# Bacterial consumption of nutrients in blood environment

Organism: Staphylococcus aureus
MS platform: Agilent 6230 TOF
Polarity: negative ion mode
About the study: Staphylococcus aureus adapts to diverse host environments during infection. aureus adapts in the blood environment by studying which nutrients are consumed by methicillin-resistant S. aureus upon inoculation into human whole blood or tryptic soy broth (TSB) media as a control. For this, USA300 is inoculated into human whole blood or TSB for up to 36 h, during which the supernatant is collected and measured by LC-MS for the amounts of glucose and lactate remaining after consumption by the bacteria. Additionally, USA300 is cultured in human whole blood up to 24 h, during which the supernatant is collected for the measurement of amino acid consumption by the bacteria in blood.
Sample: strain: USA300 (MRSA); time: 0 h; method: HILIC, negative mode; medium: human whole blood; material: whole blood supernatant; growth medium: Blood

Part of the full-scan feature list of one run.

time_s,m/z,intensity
575,742.701,8.3e3
575,111.858,7.9e3
575,438.802,6.6e3
576,658.740,9.0e3
578,118.930,1.7e4
578,332.996,1.1e4
579,744.711,8.5e3
579,726.726,8.4e3
579,354.842,7.2e3
579,660.745,6.4e3
579,878.673,6.2e3
580,197.955,1.2e4
580,181.978,9.2e3
580,792.858,6.6e3
580,722.765,6.1e3
581,214.921,8.9e3
581,506.790,8.3e3
581,590.752,7.6e3
582,674.717,7.3e3
583,810.687,8.3e3
585,120.927,7.8e3
587,265.093,1.1e4
587,515.388,7.8e3
588,354.840,7.3e3
589,145.965,1.4e4
590,260.998,8.4e3
591,239.017,1.9e4
591,404.266,9.1e3
591,276.974,8.7e3
591,250.131,6.8e3
591,722.779,6.7e3
592,198.011,8.5e3
593,810.695,7.4e3
595,422.828,8.2e3
595,576.778,6.3e3
595,792.846,6.2e3
596,198.008,9.4e3
596,270.879,9.0e3
596,265.938,8.2e3
596,643.415,7.5e3
597,574.778,8.9e3
597,794.712,7.5e3
597,193.083,6.3e3
599,507.338,1.1e4
600,111.858,1.0e4
601,326.183,6.2e3
602,403.263,2.5e4
602,254.954,8.5e3
602,872.725,7.8e3
602,728.732,7.4e3
603,710.753,8.7e3
603,256.130,6.4e3
604,90.129,1.2e4
604,490.817,9.0e3
605,90.122,1.2e4
605,1037.996,8.3e3
605,712.752,6.6e3
605,677.543,6.1e3
606,1021.652,1.1e4
607,745.482,3.5e4
607,220.939,1.4e4
607,788.766,1.1e4
607,642.766,9.3e3
607,862.699,6.7e3
608,366.138,1.7e4
608,792.852,7.6e3
609,213.938,1.8e4
609,182.030,7.2e3
609,521.914,7.2e3
609,66.000,7.0e3
610,136.992,1.9e4
610,298.151,1.6e4
610,177.064,9.9e3
610,194.099,8.7e3
610,211.082,8.5e3
611,312.170,8.9e3
611,806.740,6.9e3
612,1021.603,1.1e4
612,480.132,6.2e3
613,112.040,2.8e4
613,339.227,2.6e4
613,262.088,1.5e4
613,296.975,6.8e3
613,293.050,6.2e3
614,151.050,3.0e4
614,332.988,8.7e3
614,480.934,7.5e3
614,182.025,7.3e3
614,412.945,6.9e3
614,328.987,6.9e3
614,514.892,6.7e3
614,498.909,6.2e3
615,330.077,3.2e4
615,364.087,2.4e4
615,176.045,1.6e4
615,266.934,1.3e4
615,276.974,8.4e3
615,274.946,7.7e3
615,644.769,6.9e3
615,561.394,6.2e3
